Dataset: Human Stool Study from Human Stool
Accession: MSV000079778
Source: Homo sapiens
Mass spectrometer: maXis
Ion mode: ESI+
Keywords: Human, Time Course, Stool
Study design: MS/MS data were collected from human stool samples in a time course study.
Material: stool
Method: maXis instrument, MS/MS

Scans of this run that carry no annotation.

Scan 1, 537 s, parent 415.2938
peaks <- data.frame(masses = c(415.2911, 121.1070, 133.1048, 145.0696, 413.2757, 159.1176, 147.1184, 161.1302, 119.0937, 105.0738, 173.1404, 201.1685, 157.0987, 106.0708, 107.0936, 149.1339, 249.1933, 191.1094, 185.1359, 175.1143, 165.1317, 135.0828, 237.2261, 163.1517, 214.1728, 397.3202, 357.2786, 95.0856, 255.2216, 273.2266, 169.1301, 111.1230, 242.2493, 248.0976, 263.2036, 358.2951),
  heights = c(100, 61, 47, 43, 39, 37, 34, 34, 32, 29, 29, 28, 28, 27, 27, 27, 27, 25, 25, 24, 24, 23, 23, 22, 22, 22, 21, 21, 21, 20, 20, 19, 19, 19, 19, 19))

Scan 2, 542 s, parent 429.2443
peaks <- data.frame(masses = c(283.1528, 168.1056, 253.1392, 108.0825, 169.1080, 149.0983, 150.0959, 244.1336, 126.0960, 366.1949, 165.0959, 293.1919, 189.1299, 223.1277, 254.1410, 147.1164, 242.1383, 265.1416, 161.1421, 233.1705, 260.1470, 230.1359, 166.0894, 243.1440, 135.0835, 157.1069, 120.0846, 185.1297, 365.6844, 411.3419, 187.1543, 275.1820, 244.1778, 235.1292, 133.1030, 155.0893),
  heights = c(100, 98, 85, 43, 38, 36, 33, 30, 25, 23, 23, 20, 19, 18, 17, 16, 16, 15, 15, 14, 14, 13, 13, 12, 10, 10, 10, 9, 9, 9, 9, 9, 9, 8, 8, 8))

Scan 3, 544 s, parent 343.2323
peaks <- data.frame(masses = c(343.2318, 229.1097, 219.0706, 133.1031, 209.1098, 173.0321, 159.1178, 183.0193, 185.0417, 222.0640, 207.1067, 93.0745, 251.1463, 314.1315, 155.0520, 149.0981, 195.0678, 273.1423, 181.1765, 257.1449, 104.0595, 193.0961, 297.9010, 210.0277, 243.1064, 271.1287, 273.0437, 96.0893, 251.1053, 325.2250, 146.0580, 95.0923, 189.1281, 209.8491, 228.2110, 340.0721),
  heights = c(100, 15, 13, 13, 12, 11, 10, 10, 9, 9, 8, 8, 8, 8, 8, 8, 8, 8, 8, 8, 8, 8, 8, 7, 7, 7, 7, 7, 7, 7, 7, 7, 7, 7, 7, 7))

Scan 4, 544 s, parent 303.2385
peaks <- data.frame(masses = c(215.1107, 252.1301, 121.1036, 159.1208, 245.1231, 133.1066, 236.1153, 149.1354, 161.1376, 147.1180, 173.1340, 185.1393, 119.0878, 105.0734, 107.0871, 275.1340, 222.1230, 229.2024, 145.1039, 246.1263, 224.1139, 189.1657, 201.1646, 208.1033, 158.1114, 157.1006, 213.1606, 247.1725, 227.1801, 109.0919, 177.1683, 131.0891, 216.1161, 135.1198, 285.2326, 124.0649),
  heights = c(100, 72, 64, 61, 60, 42, 39, 39, 36, 35, 34, 34, 33, 32, 31, 31, 29, 27, 25, 24, 24, 23, 23, 23, 22, 20, 20, 20, 20, 19, 19, 19, 19, 18, 18, 17))

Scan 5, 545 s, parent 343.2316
peaks <- data.frame(masses = c(343.2328, 121.1020, 133.1003, 200.1866, 227.1247, 207.0398, 240.2346, 77.0276, 151.1192, 205.0959, 255.0893, 126.1531, 169.1008, 244.1390, 297.1940, 216.1262, 206.0564, 284.2962, 222.1139, 153.0484, 159.1300, 97.9962, 223.0688, 133.0659, 146.0717, 277.8928, 149.1359, 171.1236, 215.1454, 278.1580, 291.1460, 111.0423, 241.2313, 247.1828, 107.0824, 129.0628),
  heights = c(100, 21, 18, 14, 14, 14, 14, 13, 13, 12, 12, 12, 11, 11, 11, 11, 11, 11, 10, 10, 10, 10, 10, 10, 10, 10, 10, 10, 10, 10, 10, 9, 9, 9, 9, 9))

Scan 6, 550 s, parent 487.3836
peaks <- data.frame(masses = c(487.3831, 311.1913, 146.1053, 319.2520, 107.0569, 337.2244, 162.0236, 189.1715, 186.0344, 171.1170, 362.6809, 423.7587, 457.3599, 102.0713, 161.1367, 184.1873, 214.2273, 101.0616, 145.1098, 185.0083, 343.2043, 427.1741, 455.3598, 166.0921, 340.1701, 154.0899, 345.2142, 173.1390, 325.2359, 136.0793, 159.1144, 166.0690, 179.8562, 137.0592, 205.1835, 269.8720),
  heights = c(100, 8, 5, 5, 4, 4, 4, 4, 3, 3, 3, 3, 3, 3, 3, 3, 3, 3, 3, 3, 3, 3, 3, 3, 3, 3, 3, 3, 3, 3, 3, 3, 3, 3, 3, 3))

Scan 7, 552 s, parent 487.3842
peaks <- data.frame(masses = c(487.3857, 229.2014, 423.7051, 191.1869, 187.1474, 355.8684, 423.2050, 159.0880, 261.1931, 197.1384, 137.0585, 195.1303, 155.0806, 483.9290, 185.0621, 251.1729, 181.1271, 107.0886, 144.0875, 119.0853, 157.0175, 177.1313, 195.1747, 471.3238, 123.0815, 165.0968, 282.9845, 381.1600, 383.2597, 317.2479, 345.2405, 376.3861, 202.0560, 225.1689, 328.7399, 356.2134),
  heights = c(100, 13, 13, 11, 11, 10, 9, 9, 9, 9, 9, 9, 8, 8, 8, 8, 8, 8, 8, 7, 7, 7, 7, 7, 7, 7, 7, 7, 7, 7, 7, 7, 7, 7, 7, 7))

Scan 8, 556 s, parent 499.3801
peaks <- data.frame(masses = c(499.3815, 111.0434, 469.3657, 184.0813, 333.2543, 415.3400, 144.0170, 197.1062, 294.1635, 370.0070, 121.1045, 219.1156, 424.2541, 139.0816, 400.2211, 432.2488, 100.0606, 151.1156, 484.3914, 241.1956, 286.1359, 109.1022, 196.1028, 190.9568, 205.0617, 223.1801, 252.1466, 267.1154, 335.1529, 416.3372, 448.2724, 97.0670, 147.0695, 175.1259, 207.1420, 370.3359),
  heights = c(100, 15, 15, 12, 11, 10, 9, 9, 9, 8, 8, 8, 8, 8, 8, 8, 8, 8, 8, 8, 8, 7, 7, 7, 7, 7, 7, 7, 7, 7, 7, 7, 7, 7, 7, 7))

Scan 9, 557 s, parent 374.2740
peaks <- data.frame(masses = c(123.0464, 374.2770, 335.1951, 163.0789, 149.0611, 107.0884, 109.1027, 147.1188, 155.0717, 148.1238, 357.2801, 213.1695, 163.1451, 230.1133, 149.0965, 217.1249, 189.0943, 101.0631, 261.1837, 175.1510, 131.0546, 231.1094, 286.9530, 129.0733, 253.1289, 282.1714, 307.2261, 174.0954, 156.1140, 192.0239, 255.1665, 347.2169, 150.0665, 247.1370, 159.1236, 127.0758),
  heights = c(100, 60, 32, 31, 26, 23, 21, 20, 20, 19, 19, 18, 15, 14, 14, 14, 14, 13, 13, 13, 13, 13, 13, 12, 12, 12, 12, 12, 12, 12, 12, 12, 12, 12, 11, 11))

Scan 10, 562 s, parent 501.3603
peaks <- data.frame(masses = c(501.3595, 499.3873, 264.2704, 415.3140, 327.1861, 177.1300, 191.1098, 205.1105, 498.3789, 343.2307, 203.1510, 245.1569, 337.2750, 354.1131, 122.1079, 136.0549, 336.2658, 446.3448, 53.9862, 184.0061, 271.1807, 281.1763, 217.1760, 309.9942, 369.1977, 469.3964, 498.3373, 433.2020, 165.0573, 342.1599, 405.1454, 190.1821, 241.1914, 285.1870, 416.6691, 483.2830),
  heights = c(100, 18, 10, 7, 7, 6, 6, 6, 6, 5, 5, 5, 5, 5, 5, 5, 5, 5, 5, 5, 5, 5, 5, 5, 5, 5, 5, 5, 4, 4, 4, 4, 4, 4, 4, 4))

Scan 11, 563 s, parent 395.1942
peaks <- data.frame(masses = c(155.0723, 272.1296, 173.0826, 95.0883, 296.1971, 99.0428, 201.1378, 133.0970, 327.1871, 347.2190, 271.1194, 311.1872, 161.1327, 197.1385, 213.1628, 393.1797, 251.2401, 341.1821, 280.1203, 97.0645, 169.1063, 159.1128, 247.2577, 128.0563, 138.0560, 153.0955, 181.1309, 251.1235, 335.2044, 135.1174, 157.1033, 163.1418, 277.2467, 319.0747, 321.1196, 75.0524),
  heights = c(100, 34, 29, 21, 21, 21, 18, 17, 17, 17, 17, 17, 16, 16, 15, 15, 14, 14, 14, 13, 13, 13, 12, 12, 12, 12, 11, 11, 11, 11, 11, 11, 11, 11, 11, 11))

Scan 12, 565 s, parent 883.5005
peaks <- data.frame(masses = c(299.1405, 591.3207, 180.1027, 592.3275, 305.1884, 300.1451, 287.1373, 593.3219, 464.2221, 590.3186, 303.1820, 589.3104, 194.1148, 120.0828, 293.1922, 756.4088, 306.1886, 301.1356, 155.0695, 736.9083, 465.2314, 177.1559, 191.0900, 205.1111, 192.1047, 301.1615, 466.2337, 515.3285, 566.3064, 181.1054, 558.2841, 197.0908, 273.1384, 217.1206, 563.1540, 394.2779),
  heights = c(100, 49, 30, 28, 13, 13, 11, 10, 7, 7, 7, 6, 6, 6, 5, 5, 5, 5, 5, 5, 5, 4, 4, 4, 4, 4, 4, 4, 4, 4, 4, 4, 4, 4, 3, 3))

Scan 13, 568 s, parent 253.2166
peaks <- data.frame(masses = c(196.0998, 205.1043, 189.0923, 226.1106, 203.1073, 188.0862, 195.0935, 181.0770, 95.0869, 191.1063, 183.0903, 190.0997, 217.1053, 215.1094, 200.0814, 167.0686, 202.0962, 209.0914, 197.1057, 105.0699, 210.1137, 156.0779, 207.0909, 221.1185, 222.1057, 219.0943, 146.8705, 186.0641, 245.0920, 176.0866, 248.1105, 141.1264, 135.1235, 154.0544),
  heights = c(100, 34, 33, 33, 31, 30, 27, 25, 14, 13, 11, 10, 9, 8, 8, 8, 7, 7, 7, 7, 7, 7, 6, 6, 6, 6, 5, 5, 5, 5, 5, 5, 5, 4))

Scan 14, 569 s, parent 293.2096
peaks <- data.frame(masses = c(149.0226, 293.2077, 149.1350, 133.0657, 135.0792, 135.1195, 162.1425, 195.1136, 109.0880, 284.1318, 174.0523, 171.1145, 177.1672, 119.0868, 143.0913, 145.0978, 149.0658, 226.1150, 210.1096, 107.0848, 247.0656, 105.0797, 167.0309, 201.1598, 215.1297, 224.1060, 166.0818, 238.1554, 97.9944, 129.0968, 207.0779, 109.1015, 133.0999, 93.0745, 108.0815, 146.0837),
  heights = c(100, 89, 53, 36, 27, 23, 22, 21, 20, 20, 20, 20, 20, 19, 19, 19, 19, 19, 18, 18, 18, 18, 18, 18, 18, 18, 18, 17, 17, 17, 17, 17, 17, 17, 16, 16))

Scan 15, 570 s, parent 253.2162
peaks <- data.frame(masses = c(196.0998, 226.1111, 188.0836, 203.1080, 205.1058, 195.0908, 189.0904, 181.0761, 168.0744, 183.0900, 167.0702, 191.1120, 91.0577, 176.0789, 120.0815, 190.0995, 217.1040, 182.0846, 197.1073, 93.0678, 246.1074, 146.0861, 204.1154, 149.1325, 135.1172, 187.0818, 158.1005, 172.1006, 107.0868, 199.0743, 221.1213, 172.0545, 180.0754, 238.0388),
  heights = c(100, 53, 45, 44, 41, 40, 39, 30, 20, 19, 18, 17, 16, 16, 14, 13, 13, 13, 12, 11, 11, 10, 10, 9, 9, 9, 9, 8, 8, 8, 8, 8, 8, 8))

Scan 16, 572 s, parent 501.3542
peaks <- data.frame(masses = c(501.3549, 499.3788, 121.0635, 233.0597, 191.1044, 167.0691, 498.3772, 216.1070, 63.0140, 245.0758, 126.0857, 133.0929, 218.1456, 244.1183, 259.1843, 174.0703, 225.1889, 345.1932, 498.3372, 135.0770, 339.2015, 263.1630, 189.1638, 163.1524, 293.2020, 299.1259, 343.1171, 214.1653, 356.1813, 153.0900, 217.2159, 247.1776, 274.1355, 169.1231, 230.1104, 327.1435),
  heights = c(100, 32, 5, 5, 4, 4, 4, 4, 3, 3, 3, 3, 3, 3, 3, 3, 3, 3, 3, 3, 3, 3, 3, 3, 3, 3, 3, 3, 3, 3, 3, 3, 3, 3, 3, 3))

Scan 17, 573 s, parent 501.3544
peaks <- data.frame(masses = c(501.3539, 499.3742, 499.3060, 173.0893, 297.1784, 437.2265, 219.1389, 181.0678, 415.3236, 177.0965, 182.0401, 215.0328, 295.1043, 149.1250, 240.1436, 308.2227, 152.0385, 136.1161, 143.0719, 341.2085, 156.1144, 233.1596, 263.1144, 438.1640, 251.1251, 426.2135, 231.1879, 381.1612, 486.3637, 133.0882, 208.0999, 304.1082, 121.1005, 423.3268, 498.2673, 498.3027),
  heights = c(100, 60, 9, 7, 7, 6, 6, 6, 6, 6, 6, 6, 6, 6, 6, 6, 5, 5, 5, 5, 5, 5, 5, 5, 5, 5, 5, 5, 5, 5, 5, 5, 5, 5, 5, 5))

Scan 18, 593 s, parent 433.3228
peaks <- data.frame(masses = c(271.2006, 253.1892, 273.2162, 255.2057, 147.1133, 272.2039, 254.1929, 173.1285, 274.2160, 159.1138, 289.2087, 145.0999, 433.3242, 415.3092, 133.0967, 121.1013, 251.1756, 256.2113, 149.0911, 107.0857, 161.1286, 395.2899, 149.1301, 95.0825, 413.3007, 177.0898, 185.1218, 269.1895, 148.1184, 109.0955, 283.2371, 123.1118, 119.0861, 199.1458, 416.3211, 215.1755),
  heights = c(100, 71, 68, 45, 27, 24, 20, 19, 18, 18, 16, 15, 14, 14, 12, 11, 11, 11, 10, 10, 10, 9, 9, 9, 8, 8, 8, 8, 8, 8, 8, 8, 7, 7, 7, 7))

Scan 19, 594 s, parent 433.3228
peaks <- data.frame(masses = c(271.2002, 253.1891, 272.2026, 273.2159, 147.1129, 289.2112, 255.2045, 145.0964, 254.1937, 133.0996, 161.1275, 433.3221, 159.1132, 171.1113, 173.1278, 121.0972, 269.1806, 125.0908, 135.1138, 415.3047, 165.0858, 299.2314, 211.1412, 256.2078, 283.2368, 137.0575, 107.0838, 162.1389, 157.0983, 121.0622, 185.0148, 109.1000, 115.0745, 215.1716, 174.1261, 177.0866),
  heights = c(100, 47, 22, 18, 12, 10, 10, 10, 10, 7, 7, 6, 6, 6, 6, 5, 5, 5, 5, 4, 4, 4, 4, 4, 4, 4, 3, 3, 3, 3, 3, 3, 3, 3, 3, 3))

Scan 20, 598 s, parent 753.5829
peaks <- data.frame(masses = c(359.2861, 360.2889, 341.2754, 323.2649, 149.1289, 195.1326, 163.1443, 249.1786, 135.1131, 177.1590, 263.1940, 209.1481, 342.2785, 245.2188, 223.1632, 205.1531, 181.1169, 203.1737, 361.2910, 191.1740, 235.1627, 277.2096, 169.1181, 137.1281, 217.1895, 205.1887, 151.1437, 167.1025, 324.2684, 189.1583, 151.1078, 109.0984, 231.2043, 121.0980, 237.1778, 219.1692),
  heights = c(100, 29, 19, 14, 13, 12, 10, 10, 9, 8, 8, 7, 6, 5, 5, 5, 4, 4, 4, 4, 4, 4, 4, 3, 3, 3, 3, 3, 3, 3, 3, 3, 3, 3, 3, 3))

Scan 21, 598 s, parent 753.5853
peaks <- data.frame(masses = c(359.2860, 360.2889, 341.2751, 149.1285, 323.2653, 195.1327, 163.1438, 249.1780, 135.1134, 177.1587, 263.1939, 209.1478, 235.1629, 342.2778, 181.1172, 277.2090, 245.2199, 324.2681, 223.1629, 361.2910, 203.1738, 191.1740, 217.1889, 205.1530, 109.0988, 169.1177, 237.1781, 151.1076, 231.2044, 205.1892, 121.0979, 151.1425, 189.1584, 303.2235, 137.1292, 219.1674),
  heights = c(100, 25, 17, 12, 12, 11, 9, 9, 8, 8, 8, 7, 5, 5, 5, 5, 4, 4, 4, 4, 4, 4, 3, 3, 3, 3, 3, 3, 3, 3, 3, 3, 2, 2, 2, 2))

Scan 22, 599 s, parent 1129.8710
peaks <- data.frame(masses = c(359.2871, 360.2891, 341.2755, 323.2651, 195.1329, 149.1288, 342.2787, 249.1782, 361.2909, 223.1633, 245.2193, 163.1437, 209.1481, 177.1590, 169.1178, 263.1930, 135.1131, 191.1747, 237.1784, 277.2088, 205.1891, 753.5846, 699.5533, 181.1171, 324.2673, 137.1281, 235.1626, 203.1734, 205.1522, 217.1896, 735.5737),
  heights = c(100, 21, 13, 4, 3, 3, 3, 3, 3, 3, 3, 3, 2, 2, 2, 2, 2, 2, 2, 2, 1, 1, 1, 1, 1, 1, 1, 1, 1, 1, 1))

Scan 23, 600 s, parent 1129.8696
peaks <- data.frame(masses = c(359.2858, 360.2886, 341.2753, 195.1329, 323.2639, 342.2775, 223.1624, 149.1286, 361.2907, 263.1934, 177.1595, 209.1474, 249.1780, 245.2192, 169.1169, 163.1429, 237.1778, 277.2083, 135.1134, 191.1740, 205.1894, 324.2679, 189.1588, 231.2021, 217.1894, 151.1436, 699.5580, 151.1076, 203.1738, 137.1287, 357.2679, 735.5718, 205.1535, 235.1630, 181.1169, 196.1362),
  heights = c(100, 25, 15, 6, 5, 5, 4, 4, 4, 4, 4, 4, 3, 3, 3, 3, 3, 2, 2, 2, 2, 2, 2, 2, 2, 2, 2, 1, 1, 1, 1, 1, 1, 1, 1, 1))

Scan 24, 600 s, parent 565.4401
peaks <- data.frame(masses = c(359.2852, 149.1282, 323.2638, 195.1327, 163.1416, 121.0965, 360.2881, 107.0820, 181.1164, 341.2686, 135.1150, 109.0993, 209.1482, 177.1591, 191.1734, 136.1173, 189.1598, 151.1067, 150.1331, 245.2172, 249.1771, 223.1622, 95.0832, 187.1409, 263.1934, 167.1006, 217.1932, 123.1154, 147.1101, 175.1414, 278.2085, 204.1743, 149.0897, 196.1410, 169.1200, 213.1560),
  heights = c(100, 47, 36, 32, 23, 22, 21, 18, 18, 17, 17, 16, 14, 14, 14, 13, 13, 13, 12, 11, 11, 10, 10, 10, 10, 9, 9, 9, 9, 8, 8, 8, 8, 8, 8, 8))

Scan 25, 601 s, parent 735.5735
peaks <- data.frame(masses = c(359.2841, 360.2868, 341.2751, 323.2661, 249.1785, 301.1303, 135.1118, 177.1579, 195.1326, 457.3169, 263.1941, 324.2699, 455.2977, 259.2003, 359.3460, 151.1438, 107.0842, 109.0971, 235.1588, 205.1560, 232.2137, 250.1790, 456.2995, 343.1432, 181.1165, 223.1610, 343.2801, 245.2204, 169.1138, 191.1722, 191.1387, 149.1319, 325.2885, 189.1528, 289.2094, 692.3212),
  heights = c(100, 29, 27, 24, 22, 18, 15, 15, 14, 13, 12, 11, 11, 11, 10, 9, 9, 9, 9, 9, 8, 8, 8, 8, 8, 8, 8, 8, 8, 8, 7, 7, 7, 7, 7, 7))

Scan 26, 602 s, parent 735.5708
peaks <- data.frame(masses = c(359.2816, 323.2668, 360.2829, 149.1280, 263.1951, 135.1097, 341.2713, 217.1877, 180.0950, 353.1930, 195.1306, 210.1483, 205.1882, 342.2745, 456.2596, 693.3948, 136.1180, 189.1598, 221.1458, 245.2197, 182.0565, 391.2167, 235.1672, 376.2372, 224.1714, 337.1909, 201.1509, 249.1728, 465.1679, 317.1417, 361.1516, 107.0797, 249.1433, 281.6960, 653.3331, 358.1345),
  heights = c(100, 67, 43, 35, 27, 27, 27, 23, 23, 19, 19, 18, 18, 17, 17, 17, 16, 15, 15, 15, 15, 15, 14, 14, 14, 14, 13, 13, 13, 12, 12, 12, 12, 12, 12, 12))

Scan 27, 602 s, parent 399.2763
peaks <- data.frame(masses = c(135.1126, 149.1283, 359.2834, 323.2628, 107.0814, 109.0989, 163.1436, 121.0968, 195.1304, 159.1107, 201.1545, 324.2691, 249.1755, 161.1269, 149.0903, 123.1131, 203.1708, 189.1581, 164.1461, 227.1723, 175.1432, 133.0989, 177.1222, 229.1874, 257.2249, 95.0837, 119.0823, 181.1175, 241.1834, 167.0997, 205.1503, 215.1693, 177.1585, 147.1108, 173.1297, 136.1136),
  heights = c(100, 90, 87, 61, 51, 48, 47, 47, 43, 41, 39, 35, 35, 32, 32, 32, 30, 30, 30, 29, 28, 27, 26, 26, 25, 25, 25, 25, 24, 23, 23, 22, 21, 21, 21, 20))

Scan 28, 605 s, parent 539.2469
peaks <- data.frame(masses = c(539.2489, 480.2408, 187.0526, 481.2360, 199.0948, 466.2294, 522.2345, 499.2908, 239.1700, 451.0043, 360.0520, 166.0813, 521.2381, 147.1118, 309.1282, 510.2145, 257.1305, 189.0439, 324.1612, 412.3414, 400.2594, 353.1194, 255.1562, 220.7948, 150.1038, 300.1119, 318.2401, 111.0680, 187.0269, 317.2044, 325.2126, 463.2863, 121.1034, 339.3025, 413.1418, 480.8368),
  heights = c(100, 10, 3, 3, 3, 2, 2, 2, 2, 2, 2, 2, 2, 2, 2, 2, 2, 2, 2, 2, 2, 2, 2, 2, 2, 2, 2, 2, 2, 2, 2, 2, 2, 2, 2, 2))

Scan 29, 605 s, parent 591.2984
peaks <- data.frame(masses = c(299.1295, 180.0948, 301.1431, 300.1310, 181.0988, 307.2139, 302.1458, 299.1723, 465.2093, 308.2152, 319.2146, 126.0862, 464.1966, 305.1762, 269.1180, 279.2236, 293.2090, 133.0807, 297.1099, 184.0690, 279.1566, 470.2496, 233.0584, 167.0890, 212.1284, 263.8775, 109.0786, 137.8427, 155.0607, 162.0789, 342.7860, 101.1226, 321.2127, 273.1501, 313.1943, 193.8763),
  heights = c(100, 58, 54, 20, 17, 10, 8, 6, 6, 5, 5, 4, 4, 4, 3, 3, 3, 3, 3, 3, 3, 3, 3, 3, 3, 3, 3, 3, 3, 3, 3, 2, 2, 2, 2, 2))

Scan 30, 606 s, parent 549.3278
peaks <- data.frame(masses = c(257.1574, 258.1599, 180.0957, 229.1634, 181.0973, 259.1622, 200.1305, 245.1496, 168.1016, 177.1051, 167.0850, 227.1096, 251.1207, 307.1998, 257.2222, 547.3482, 149.1307),
  heights = c(100, 19, 14, 6, 2, 2, 2, 1, 1, 1, 1, 1, 1, 1, 1, 1, 1))

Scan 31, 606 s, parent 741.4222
peaks <- data.frame(masses = c(741.4160, 177.1102, 155.0630, 329.1960, 474.3056, 274.2234, 455.2931, 307.2092, 321.2293, 359.2809, 542.2584, 683.4258, 495.2105, 103.0398, 351.9526, 147.0648, 192.1103, 263.1300, 265.1443, 290.9928, 355.2084, 371.2506, 356.1603, 398.2426, 447.3789, 156.0978, 165.0564, 170.0607, 433.2572, 642.3602, 248.2000, 277.2050, 309.2762, 351.1252, 422.2997, 253.1093),
  heights = c(100, 6, 5, 5, 4, 4, 4, 4, 4, 4, 4, 4, 4, 4, 4, 3, 3, 3, 3, 3, 3, 3, 3, 3, 3, 3, 3, 3, 3, 3, 3, 3, 3, 3, 3, 3))

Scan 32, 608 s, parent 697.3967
peaks <- data.frame(masses = c(697.3961, 144.0735, 694.4628, 376.2731, 133.0821, 319.2181, 155.0662, 315.1037, 133.0988, 177.1071, 279.2124, 552.5119, 324.1619, 323.2463, 206.1526, 309.2651, 223.2666, 399.2299, 173.0762, 553.2109, 159.0977, 262.0582, 682.4973, 124.0753, 350.2739, 370.1152, 293.2359, 310.1518, 169.0905, 293.1985, 199.1718, 201.1179, 234.1021, 251.1123, 166.0953, 175.1421),
  heights = c(100, 8, 5, 5, 5, 5, 4, 4, 4, 4, 4, 4, 3, 3, 3, 3, 3, 3, 3, 3, 3, 3, 3, 3, 3, 3, 3, 3, 3, 3, 3, 3, 3, 3, 3, 3))

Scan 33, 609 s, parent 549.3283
peaks <- data.frame(masses = c(257.1576, 258.1606, 509.2430, 525.2736, 180.0957, 168.0957, 229.1609, 453.2459, 209.1127, 465.2222, 257.2142, 149.1333, 535.2498, 319.2132, 485.3330, 165.0860, 121.0622, 230.1687, 221.1791, 421.2080, 422.2405, 481.2548, 102.0674, 170.1234, 291.2277, 221.1362, 193.1228, 253.0974, 293.1878, 187.1370, 323.9651, 509.3065, 426.2718, 441.3800, 470.2983, 333.6897),
  heights = c(100, 33, 20, 12, 11, 9, 9, 8, 8, 7, 7, 6, 6, 6, 6, 5, 5, 5, 5, 5, 5, 5, 5, 5, 5, 5, 5, 5, 5, 4, 4, 4, 4, 4, 4, 4))

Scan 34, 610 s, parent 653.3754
peaks <- data.frame(masses = c(653.3739, 595.3734, 351.1553, 177.1040, 133.0833, 185.0056, 155.0924, 180.0948, 345.2304, 191.1729, 354.1997, 404.2740, 279.2220, 333.2674, 635.3719, 319.2273, 347.2414, 157.0442, 237.1360, 350.1751, 359.1799, 210.1166, 144.0862, 153.0889, 301.1300, 355.1887, 235.1688, 357.2255, 321.2675, 168.0925, 335.1526, 338.1578, 596.3763, 144.0695, 103.0296, 159.0759),
  heights = c(100, 9, 6, 5, 5, 4, 4, 4, 4, 4, 4, 3, 3, 3, 3, 3, 3, 3, 3, 3, 3, 3, 3, 3, 3, 3, 3, 3, 3, 3, 3, 3, 3, 3, 3, 3))

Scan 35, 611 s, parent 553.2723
peaks <- data.frame(masses = c(553.2714, 509.2461, 525.2786, 551.3502, 510.2503, 535.2675, 481.2527, 257.1540, 421.1945, 551.2541, 479.2430, 258.1632, 508.2410, 465.2247, 435.2120, 526.2756, 324.2514, 480.2201, 394.2233, 309.1261, 409.2400, 506.2263, 467.2486, 495.2545, 407.1824, 527.2842, 254.1696, 151.0403, 437.1778, 258.0888, 453.2575, 393.2040, 345.2986, 431.2148, 155.0658, 452.2430),
  heights = c(100, 10, 9, 7, 5, 4, 4, 3, 3, 3, 3, 3, 3, 3, 2, 2, 2, 2, 2, 2, 2, 2, 2, 2, 2, 2, 2, 1, 1, 1, 1, 1, 1, 1, 1, 1))

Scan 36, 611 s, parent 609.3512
peaks <- data.frame(masses = c(609.3542, 551.3506, 327.2279, 133.0798, 552.2732, 339.2153, 317.2094, 307.2124, 315.1717, 178.1137, 199.0883, 449.2343, 415.2601, 607.3865, 424.2356, 301.1348, 526.2491, 293.2555, 328.2307, 225.1555, 524.2534, 177.1110, 184.0732, 485.2835, 174.0256, 231.2036, 291.1952, 606.4026, 537.7659, 107.0841, 144.0772, 164.8234, 285.1243, 313.2166, 567.2654, 200.0654),
  heights = c(100, 12, 8, 5, 5, 4, 4, 4, 4, 4, 4, 3, 3, 3, 3, 3, 3, 3, 3, 3, 3, 3, 3, 3, 3, 3, 3, 3, 3, 3, 3, 3, 3, 3, 3, 3))

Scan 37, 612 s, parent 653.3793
peaks <- data.frame(masses = c(653.3778, 353.2603, 333.1936, 319.2189, 358.2668, 339.2737, 177.1152, 354.2650, 357.2036, 449.2413, 331.2115, 375.2414, 337.1714, 357.2783, 197.1088, 243.0876, 205.0286, 247.1613, 268.0798, 355.1750, 579.2571, 236.1676, 285.2504, 388.0749, 401.2478, 217.1891, 199.0278, 651.3583, 538.7805, 133.0926, 183.0283, 373.2214, 595.3701, 163.1511, 220.0458, 262.1248),
  heights = c(100, 20, 14, 13, 13, 12, 12, 12, 12, 12, 11, 11, 10, 10, 9, 9, 8, 8, 8, 8, 8, 8, 8, 8, 8, 8, 8, 8, 8, 8, 8, 8, 8, 8, 8, 8))

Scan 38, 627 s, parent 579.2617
peaks <- data.frame(masses = c(579.2618, 537.2864, 538.2885, 576.3792, 577.3923, 520.2464, 323.2513, 522.2623, 537.3771, 478.2390, 301.1349, 521.2473, 277.2150, 539.2925, 508.2535, 519.2444, 509.3003, 509.2499, 133.0858, 277.1481, 464.2685, 477.2279, 510.3005, 493.2263, 105.0696, 421.2019, 564.5177, 327.2188, 163.1059, 367.8724, 147.1211, 235.1680, 466.2740, 491.2406, 512.7456, 478.3423),
  heights = c(100, 53, 17, 17, 7, 7, 5, 4, 3, 3, 3, 3, 2, 2, 2, 2, 2, 2, 2, 2, 2, 2, 2, 2, 2, 2, 2, 2, 1, 1, 1, 1, 1, 1, 1, 1))

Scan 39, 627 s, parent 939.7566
peaks <- data.frame(masses = c(639.4893, 357.2318, 640.4910, 339.2213, 375.2428, 641.4929, 358.2349, 376.2443, 639.3892, 639.6004, 642.4838, 321.2142, 340.2251, 640.3853, 359.2358, 643.4750, 637.4673, 341.2162, 345.2383, 361.2319, 155.0696, 635.4686, 339.2783, 377.2498),
  heights = c(100, 38, 37, 17, 14, 11, 10, 6, 4, 3, 3, 3, 3, 3, 2, 2, 2, 2, 1, 1, 1, 1, 1, 1))

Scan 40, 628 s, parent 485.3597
peaks <- data.frame(masses = c(485.3605, 321.2752, 138.0994, 187.0731, 159.0950, 188.0723, 165.0918, 323.2797, 243.1351, 322.2792, 125.0968, 204.1109, 259.0649, 246.1259, 359.1441, 203.1890, 397.3858, 97.1089, 173.0832, 179.1555, 185.0512, 212.1341, 145.0970, 168.1244, 339.2262, 137.1294, 201.1512, 243.2033, 322.8510, 142.9961, 211.1134, 160.0886, 360.1317, 112.1342, 122.9474, 175.1500),
  heights = c(100, 33, 7, 7, 7, 7, 7, 6, 6, 6, 5, 5, 5, 5, 5, 5, 5, 5, 5, 5, 5, 5, 5, 5, 5, 5, 5, 5, 4, 4, 4, 4, 4, 4, 4, 4))
